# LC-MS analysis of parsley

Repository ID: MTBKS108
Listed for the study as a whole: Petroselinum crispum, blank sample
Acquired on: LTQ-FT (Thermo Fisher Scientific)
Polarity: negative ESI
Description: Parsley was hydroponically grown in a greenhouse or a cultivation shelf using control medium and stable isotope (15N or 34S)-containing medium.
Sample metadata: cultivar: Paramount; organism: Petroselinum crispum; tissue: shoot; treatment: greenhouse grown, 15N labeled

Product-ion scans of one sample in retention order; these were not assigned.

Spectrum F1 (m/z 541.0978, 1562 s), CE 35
199.0065	6
257.0862	17
275.1424	6
323.0780	6
327.2372	13
344.1867	4
345.1411	29
377.0189	44
387.2448	20
399.2448	6
405.2473	4
410.1743	6
411.1824	28
413.2805	7
419.0570	5
421.1946	4
431.2258	8
437.2307	5
439.2685	11
445.2005	6
456.3628	10
457.3047	36
463.2175	6
465.1556	8
474.3449	32
475.2172	93
489.1533	24
505.1347	5
506.2242	14
507.2916	58
522.0851	19
523.1321	100

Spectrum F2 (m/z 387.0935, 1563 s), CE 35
123.0519	10
138.0123	11
153.0317	87
181.9744	6
197.1139	40
225.1069	100
267.0020	38
327.1240	8
340.2416	18
341.2361	12

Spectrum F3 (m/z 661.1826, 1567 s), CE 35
411.2886	4
453.2592	7
471.2530	65
495.2171	7
513.2595	17
567.2026	12
585.3138	40
601.2964	13
619.2007	11
629.1484	100
643.1406	24

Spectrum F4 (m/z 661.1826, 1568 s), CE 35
411.1266	7
453.1718	9
471.2114	78
472.1895	26
495.1476	6
513.1794	22
514.3100	10
567.2042	14
568.2281	7
585.2264	46
586.1838	24
601.2112	12
602.2512	8
619.2979	13
620.2654	6
629.2153	100
630.1772	55
643.1681	29
644.2408	16

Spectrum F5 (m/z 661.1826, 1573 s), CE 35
453.1990	8
471.1977	80
495.2728	6
513.2119	20
567.2772	12
585.1995	48
601.2158	10
619.1761	10
629.2463	100
643.2994	26

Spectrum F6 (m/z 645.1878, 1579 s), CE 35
453.1257	16
513.2237	42
567.2181	30
585.1649	100
603.3019	7

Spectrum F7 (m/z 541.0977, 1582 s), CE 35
198.9961	8
257.1205	16
275.1686	7
323.1277	6
327.1694	12
345.1710	33
361.3254	4
376.2098	5
377.1333	37
387.2241	16
393.1272	4
399.1849	6
405.1503	5
410.3341	7
411.2102	30
413.1849	7
421.1990	4
431.2628	7
437.1397	5
439.1315	13
445.2352	6
456.3750	7
457.2076	36
463.1739	6
465.2196	6
474.3505	24
475.2388	100
488.2286	5
489.2383	23
495.1653	9
505.1603	4
506.1672	8
507.2224	48
522.2693	24
523.1215	81

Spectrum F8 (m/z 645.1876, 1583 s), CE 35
453.2176	13
513.2054	38
567.2463	36
585.1953	100
603.2587	7

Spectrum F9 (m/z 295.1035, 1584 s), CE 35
89.0341	21
101.0052	29
113.0540	25
119.0081	23
130.9433	11
133.0356	12
142.9998	22
160.9270	20
178.9895	11
181.0066	45
189.1770	9
237.2323	7
249.0204	100

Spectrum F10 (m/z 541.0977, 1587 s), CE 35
199.0970	7
257.1304	18
275.1982	6
323.0312	8
327.0757	15
344.3020	5
345.2122	33
361.2906	5
376.2563	7
377.2097	32
387.2173	17
399.1968	7
410.2639	7
411.1314	27
413.2435	6
431.3608	7
437.1985	6
439.2250	15
445.2874	5
457.1481	46
463.1707	8
465.0073	7
474.3207	28
475.2364	100
488.2256	6
489.1170	23
495.2953	6
505.1710	5
506.1697	13
507.2209	54
522.2973	31
523.2065	88

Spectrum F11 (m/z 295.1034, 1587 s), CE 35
88.9175	27
101.0596	32
112.9824	33
119.0256	42
125.0482	6
130.9623	18
133.0217	14
142.9930	29
148.8610	5
160.9921	23
178.8959	21
181.0791	24
237.0796	5
249.0499	100

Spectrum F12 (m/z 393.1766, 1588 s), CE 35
119.1135	8
160.8121	10
179.0605	13
241.2397	5
269.1202	12
289.1295	8
295.3188	5
301.1508	6
309.2560	16
313.3290	4
346.4131	11
347.2233	100
349.2478	7
351.2899	4

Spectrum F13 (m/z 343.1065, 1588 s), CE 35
279.0757	100
297.0081	6

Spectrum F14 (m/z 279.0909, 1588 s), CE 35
84.9682	9
86.9203	5
100.9834	100
112.9117	19
114.9834	10
116.8956	13
124.9460	12
133.0859	17
142.9599	5
159.0769	31
160.9114	22
182.8045	4
219.1581	7
235.1671	9
245.1967	4
261.1256	83

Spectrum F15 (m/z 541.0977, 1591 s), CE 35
181.1268	4
199.0352	7
257.1667	19
275.1759	5
322.9879	6
327.2150	12
344.2540	7
345.1682	31
361.2861	5
376.3201	7
377.1064	35
387.2357	18
399.1855	7
410.1605	6
411.1684	32
413.2537	5
431.3052	9
439.1646	15
445.3027	6
456.3955	11
457.1786	40
463.2908	7
465.1244	6
474.1140	20
475.1741	98
488.0648	5
489.1580	21
495.2816	7
505.1533	7
506.1418	12
507.1503	56
522.1103	23
523.0970	100

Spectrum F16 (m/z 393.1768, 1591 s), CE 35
179.0949	13
269.1067	20
277.1484	5
295.2068	7
309.1377	14
347.0979	100
374.9745	8

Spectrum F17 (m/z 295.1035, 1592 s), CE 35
87.0330	6
88.9750	27
101.0246	32
112.9182	42
118.9978	47
130.9769	17
133.0667	15
143.0201	31
148.9951	5
160.8656	19
178.9432	13
181.0500	11
237.1366	6
249.0657	100
251.1659	5

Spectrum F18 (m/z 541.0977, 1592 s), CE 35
198.9825	6
257.0661	15
275.1680	5
323.0475	4
327.2103	8
345.0889	31
346.1873	5
377.1963	33
378.0844	4
387.1871	17
399.0933	7
411.1030	30
412.1605	4
413.2737	5
431.2581	7
437.1431	5
439.0758	13
457.1828	33
458.2570	8
463.1921	5
465.1987	8
475.1594	100
476.2714	17
489.0822	20
490.1203	5
505.1888	5
507.1171	58
508.2021	10
523.1085	98
524.1215	17

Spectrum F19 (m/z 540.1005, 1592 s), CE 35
180.1171	5
198.2143	4
256.0593	10
257.1349	4
308.0427	5
309.1710	4
321.9841	4
326.0447	6
341.1069	5
344.2271	24
345.2450	7
360.3578	4
376.1847	25
377.1620	11
386.2446	20
392.1765	4
410.1515	19
410.9938	4
412.2486	6
430.1249	8
436.2139	6
438.1323	10
456.1631	42
462.3596	7
463.9847	6
470.0097	5
473.2266	9
474.2626	100
488.2488	22
504.1625	4
506.1109	54
521.3266	24
522.0971	82

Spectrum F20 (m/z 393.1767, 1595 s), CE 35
178.9706	7
269.2632	13
275.1368	4
293.1327	5
295.1727	18
302.9815	5
307.2439	6
309.2442	43
328.7484	5
335.2823	4
347.1188	100
348.9114	11
365.2867	5
375.2258	12

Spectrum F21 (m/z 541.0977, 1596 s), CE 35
199.1621	5
257.0447	13
275.1586	5
323.1057	6
327.2696	11
345.0267	26
346.1348	4
377.1584	29
378.0935	5
387.1074	14
399.2318	5
411.0718	28
412.1061	4
413.1803	6
431.2288	8
439.1424	10
457.2390	29
458.2302	8
463.2670	7
465.1095	5
475.1985	100
476.1873	19
489.1642	20
490.1276	6
505.1107	5
507.1710	50
508.2579	15
523.1160	89
524.1382	22

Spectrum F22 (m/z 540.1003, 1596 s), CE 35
256.0127	12
322.9969	6
326.1812	13
344.0828	23
345.0397	6
376.2092	24
377.1223	6
386.1315	16
410.0862	17
412.3414	5
430.2349	8
438.2827	8
444.1519	7
455.5356	7
456.3293	40
462.2960	5
464.1702	4
473.2404	7
474.1266	97
478.1165	7
488.2211	23
504.3273	7
506.0338	55
521.1640	13
522.2172	100

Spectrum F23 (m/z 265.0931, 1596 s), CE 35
84.9695	12
89.0017	30
101.0034	27
103.0651	100
112.9389	26
117.0801	5
118.9837	27
130.9663	6
143.0361	22
144.8863	10
148.9600	5
161.0410	8
175.0564	5
178.8918	42
246.1644	5

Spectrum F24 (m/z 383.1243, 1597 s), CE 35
203.1326	10
245.0849	13
251.1232	20
263.1334	100
275.1606	8
365.2326	28

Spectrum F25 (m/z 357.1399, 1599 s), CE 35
195.1157	4
285.2036	16
311.1023	100

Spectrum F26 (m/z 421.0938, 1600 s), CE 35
259.0170	6
333.1586	100
375.0292	16

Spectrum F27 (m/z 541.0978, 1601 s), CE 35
257.2120	18
275.0947	6
323.0395	8
327.2136	9
345.1540	28
346.2114	5
361.2407	4
377.1678	26
378.1859	5
387.0910	11
399.1061	6
411.0837	36
412.2150	4
413.2133	6
431.1869	8
437.1953	4
439.1218	11
445.2118	4
457.1403	41
458.2117	7
463.1954	8
464.8823	11
475.1613	100
476.2276	22
479.0204	4
489.0739	26
490.1953	5
495.2957	8
505.0909	4
506.4266	4
507.1658	51
508.2111	10
523.0988	98
524.1126	23

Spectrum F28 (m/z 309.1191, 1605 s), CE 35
101.0623	27
113.0723	25
119.0276	20
129.0802	49
143.0476	22
144.9530	6
147.1169	67
161.0674	27
179.0710	18
181.1123	6
216.8820	5
218.8419	6
249.1628	18
257.1611	32
263.1098	100
275.0600	33
281.2144	5
291.2247	43

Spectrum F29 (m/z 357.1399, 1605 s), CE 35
153.0239	5
195.1272	9
197.0543	7
267.1539	5
285.1080	30
311.1895	100

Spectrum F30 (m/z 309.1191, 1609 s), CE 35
101.0676	15
110.9404	6
112.9714	12
118.9783	16
128.9992	24
143.0527	11
145.1770	4
147.0531	34
161.0222	18
178.8956	9
219.1381	6
249.1369	12
257.1124	31
263.1239	100
275.1402	44
291.1017	24

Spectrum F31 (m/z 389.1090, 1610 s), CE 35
112.9707	33
118.9479	73
130.9305	15
143.0375	35
161.1086	7
165.0602	5
179.1033	4
209.0189	27
227.0426	100
313.2700	13
327.2476	4
343.0197	4
345.1527	10
371.2180	10

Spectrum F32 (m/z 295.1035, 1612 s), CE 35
86.9462	7
89.0193	76
100.9482	67
112.9679	100
114.9698	10
118.9259	95
125.0265	12
130.9828	31
132.9714	26
143.0259	69
148.9651	10
161.0182	24
178.9709	31
249.1297	76

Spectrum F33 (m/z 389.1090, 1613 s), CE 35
112.9865	55
118.9990	72
124.8504	9
130.9989	21
143.0039	31
161.0548	15
163.0654	4
165.0473	7
168.0542	6
178.8668	14
209.0727	39
224.9837	8
225.9941	5
227.1057	100
253.1328	12
272.0442	7
297.2974	4
307.1732	5
313.2438	7
342.6709	15
343.3220	5
345.1593	9
355.2975	5
370.9829	14

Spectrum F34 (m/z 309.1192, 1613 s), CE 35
100.9468	28
113.0103	22
118.9906	23
124.9690	4
129.0338	47
130.9741	7
142.9723	15
144.9669	7
147.0318	31
160.9943	23
179.0099	24
201.1631	4
233.1290	4
248.9316	8
257.1954	32
263.0650	100
275.1339	45
279.1088	4
291.1607	41

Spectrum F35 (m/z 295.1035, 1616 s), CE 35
86.9741	11
88.9125	62
100.9949	69
112.9815	93
115.0947	7
118.9939	100
125.0295	9
130.9043	35
133.0183	21
142.9314	51
149.0014	10
161.0112	18
178.9958	26
249.1185	53

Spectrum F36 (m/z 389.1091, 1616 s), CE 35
112.9833	47
118.9106	67
142.9616	34
148.9317	6
161.1433	8
168.0983	12
193.0031	7
208.9392	48
227.1228	100
253.1079	5
296.8294	5
303.0526	5
313.1931	17
317.0642	5
342.9962	6
345.4006	24
370.7957	21
371.4411	8

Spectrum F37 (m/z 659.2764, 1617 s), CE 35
295.1204	100
309.1016	4
613.1325	5
641.2502	7

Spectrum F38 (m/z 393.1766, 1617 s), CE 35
178.9674	17
263.2591	6
295.1480	18
333.0461	5
347.1786	100
349.2965	15
375.2293	12

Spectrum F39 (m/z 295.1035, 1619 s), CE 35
86.9032	8
88.8768	72
101.0039	64
112.9949	100
114.9646	6
118.9615	94
125.0404	8
130.8646	30
133.1018	18
143.0408	54
148.8803	12
160.9966	24
178.8345	22
249.1196	47

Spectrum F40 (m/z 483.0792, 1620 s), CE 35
199.0538	10
233.0229	7
287.2128	17
327.1590	6
329.1458	6
347.2000	4
353.2215	9
355.3000	5
361.3098	19
373.1240	74
395.2630	10
399.2061	7
405.2352	30
416.1085	7
417.1319	77
421.1637	6
438.4474	16
439.1244	100
449.1409	5
465.1886	21
